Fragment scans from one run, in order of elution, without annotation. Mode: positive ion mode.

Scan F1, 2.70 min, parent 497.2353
407.1874 3
437.2302 5
495.2419 87
497.2350 100

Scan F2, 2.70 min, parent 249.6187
145.0167 18
154.0254 10
161.0665 22
163.0275 27
174.0773 24
183.0772 17
189.0409 14
191.0663 13
205.0901 65
207.0478 25
217.2602 10
218.0936 13
227.1043 100
233.0640 22

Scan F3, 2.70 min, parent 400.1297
89.0606 4
298.0970 9
299.0966 5
326.0925 13
327.0923 3
341.1156 100
342.1200 23
343.1237 7
400.1298 87

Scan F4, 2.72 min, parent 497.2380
437.2351 13
495.2408 100
497.2424 6

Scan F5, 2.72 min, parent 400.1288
298.0947 17
312.1110 3
326.0905 9
327.0964 5
341.1154 100
342.1179 16
400.1270 79

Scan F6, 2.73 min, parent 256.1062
126.0444 6
139.0498 9
146.0420 12
155.0473 6
159.0494 6
161.0654 21
163.0268 7
168.0530 8
174.0727 8
183.0770 34
205.0913 27
227.1042 16
233.0686 6
256.1057 100

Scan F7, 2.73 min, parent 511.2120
393.2083 5
451.2156 19
452.2181 3
509.2199 100
511.2124 21

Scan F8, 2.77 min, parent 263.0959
145.0177 6
146.0407 9
159.0500 9
161.0643 11
168.0541 25
177.0515 6
181.0618 18
183.0773 12
190.0675 12
203.0750 19
212.0816 17
225.0869 10
234.0918 11
263.0958 100

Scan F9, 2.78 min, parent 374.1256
167.0612 6
181.0749 7
182.0832 37
183.0854 3
209.0723 3
210.0777 100
211.0838 26
212.0907 3
215.1382 3
374.1266 46

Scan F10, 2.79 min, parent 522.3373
89.0593 45
133.0850 45
134.0892 4
177.1114 19
221.1363 8
265.1642 3
459.2779 4
503.3059 100
504.3091 21
505.3117 5
520.3324 89
522.3378 5

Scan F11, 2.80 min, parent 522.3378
87.0437 4
89.0593 52
133.0851 53
134.0882 4
177.1112 22
221.1369 8
265.1641 4
309.1899 3
459.2814 3
503.3062 100
504.3096 23
505.3125 5
520.3325 91
522.3375 5

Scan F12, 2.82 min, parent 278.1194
146.0415 15
155.0456 11
159.0462 7
161.0659 15
168.0526 8
181.0610 18
183.0788 16
203.0738 7
205.0909 19
207.0532 10
227.1035 9
249.1162 8
251.0813 7
278.1181 100

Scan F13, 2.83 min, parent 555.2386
437.2357 6
495.2409 16
496.2437 4
553.2467 100
555.2462 9

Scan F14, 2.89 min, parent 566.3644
87.0440 4
89.0595 42
133.0851 40
177.1107 17
221.1370 4
547.3312 67
548.3347 16
549.3422 4
564.3587 100
566.3643 5

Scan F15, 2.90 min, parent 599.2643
145.0149 2
169.0945 1
182.0852 2
186.0585 1
207.0559 1
233.0711 3
238.0817 1
251.0777 3
277.0940 4
435.1831 1
539.2636 1
597.2100 5
597.2734 13
599.2642 100

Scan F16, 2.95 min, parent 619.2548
245.9353 18
289.9403 15
331.9531 15
351.9572 11
393.9709 15
413.9778 11
455.9877 17
475.9952 12
477.9908 18
540.0063 51
558.0172 19
561.2491 35
616.3465 16
619.2563 100

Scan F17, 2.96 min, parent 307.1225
103.0399 9
146.0406 16
155.0481 7
159.0472 20
168.0540 28
181.0607 16
188.1016 6
203.0743 22
247.0957 8
251.0791 6
256.1062 10
278.1165 9
284.1210 11
307.1214 100

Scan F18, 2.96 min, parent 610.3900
89.0595 30
133.0851 30
177.1108 12
221.1371 3
591.3583 43
592.3618 12
593.3656 3
608.3856 100
610.3903 6

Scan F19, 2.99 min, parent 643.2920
251.0786 4
525.2866 7
583.2949 20
584.2988 5
641.3002 100
643.2924 81

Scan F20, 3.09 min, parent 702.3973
701.2994 11
701.3931 100
702.3017 3
702.3965 34

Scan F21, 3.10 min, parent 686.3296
569.3155 16
570.3157 4
627.3205 59
628.3243 18
629.3253 4
686.3286 100

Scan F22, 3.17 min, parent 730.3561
613.3420 14
614.3404 3
671.3446 59
672.3483 19
673.3511 4
727.4127 4
730.3562 100

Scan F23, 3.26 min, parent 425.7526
89.0596 100
133.0853 66
144.0778 50
166.0889 42
177.1125 46
188.1020 41
210.1132 28
221.1364 22
232.1273 29
254.1422 17
265.1635 16
406.2518 23
417.2416 66
417.7429 25

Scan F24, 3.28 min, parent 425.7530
89.0596 100
103.0366 29
133.0850 70
144.0769 37
166.0922 35
177.1104 54
188.1027 45
210.1149 25
221.1387 16
232.1305 24
254.1413 17
276.1604 16
417.2367 39
417.7484 17

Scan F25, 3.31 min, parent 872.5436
87.0417 11
88.0477 6
89.0606 52
133.0852 36
213.1099 6
364.2133 7
437.0574 7
576.6302 5
829.7353 6
855.5155 9
856.5174 6
869.4180 5
869.4816 6
872.5454 100

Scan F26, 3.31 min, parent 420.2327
87.0422 23
89.0583 20
102.0677 15
103.0380 100
103.0748 21
133.0868 45
147.0637 18
168.1046 20
177.1126 17
184.1017 21
194.1048 19
221.1386 16
249.1574 21
295.1642 32

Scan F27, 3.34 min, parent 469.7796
89.0584 100
133.0854 57
144.0754 15
166.0848 18
188.1024 25
221.1375 24
254.1442 13
417.2343 11
450.2735 14
450.7835 12
458.7879 21
461.2643 57
461.7729 30
468.2254 17

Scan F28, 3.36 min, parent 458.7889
87.0441 19
89.0586 84
103.0376 36
133.0853 100
155.0990 14
166.0887 22
177.1120 69
188.1023 17
199.1253 21
221.1371 27
232.1283 14
261.1311 18
450.2735 18
457.2332 64

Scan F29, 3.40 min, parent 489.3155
89.0593 48
103.0368 26
133.0844 69
144.0773 20
166.0899 40
177.1119 44
188.1025 23
472.2928 19
480.7960 21
483.2788 20
483.7717 14
486.2377 100
486.7383 89
487.2389 47

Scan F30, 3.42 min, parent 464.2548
87.0429 24
89.0608 35
103.0373 100
103.0772 9
133.0851 35
146.0937 14
147.0627 23
163.0948 14
168.1073 10
177.1100 11
183.1114 10
184.1033 17
191.0922 13
235.1179 12

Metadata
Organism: Homo sapiens
Mass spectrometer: maXis impact HD
Material: stool (fecal swab)
Extract: 90% ethanol-water
Method: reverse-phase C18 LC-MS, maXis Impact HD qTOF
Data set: American Gut Phase 1 - Metabolomics
Keywords: human, stool, fecal, metabolome
MassIVE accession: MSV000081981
